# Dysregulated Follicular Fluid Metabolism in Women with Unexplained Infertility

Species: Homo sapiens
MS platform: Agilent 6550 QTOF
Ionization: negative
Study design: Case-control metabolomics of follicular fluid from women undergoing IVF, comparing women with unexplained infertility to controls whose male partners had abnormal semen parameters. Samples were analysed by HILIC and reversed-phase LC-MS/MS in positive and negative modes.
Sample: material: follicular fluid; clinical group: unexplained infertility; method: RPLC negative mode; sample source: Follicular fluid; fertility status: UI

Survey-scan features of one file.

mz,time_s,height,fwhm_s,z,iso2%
766.1462,244,9.1e2,28,-,-
176.9934,244,8.0e2,32,-,-
562.2238,244,8.0e2,25,-,-
775.1662,244,7.0e2,33,-,-
137.0210,244,7.0e2,26,-,-
768.1431,244,6.6e2,26,-,-
470.0043,244,6.4e2,44,-,-
691.2064,247,4.1e3,23,1,59
390.0569,247,2.9e3,42,-,-
338.1065,247,1.0e3,25,-,-
136.0357,247,8.7e2,25,-,-
452.1001,247,8.6e2,25,-,-
206.9841,247,8.5e2,29,-,-
829.1148,247,8.2e2,36,-,-
825.0962,247,8.0e2,41,-,-
823.0977,247,7.8e2,41,-,-
576.2030,247,7.5e2,38,-,-
320.9840,247,5.8e2,27,-,-
364.9939,247,5.7e2,67,-,-
398.9997,247,5.3e2,31,-,-
584.2062,247,4.6e2,41,-,-
444.0702,247,4.0e2,19,-,-
988.3431,250,5.4e3,17,1,18
178.0822,250,3.4e3,19,-,-
771.1583,250,3.3e3,31,1,82
430.0206,250,2.0e3,48,-,-
478.9626,250,1.9e3,17,-,-
441.9980,250,1.7e3,35,-,-
490.0873,250,1.6e3,28,1,-
773.2089,250,1.6e3,22,1,-
352.1017,250,1.5e3,28,-,-
437.0530,250,1.4e3,32,-,-
492.0532,250,1.3e3,35,-,-
849.1917,250,1.2e3,20,1,-
670.3618,250,1.1e3,25,-,-
753.2101,250,8.8e2,23,-,-
262.9871,250,7.5e2,25,-,-
248.9863,250,7.5e2,18,-,-
109.0021,250,6.8e2,25,-,-
789.1833,250,6.6e2,23,-,-
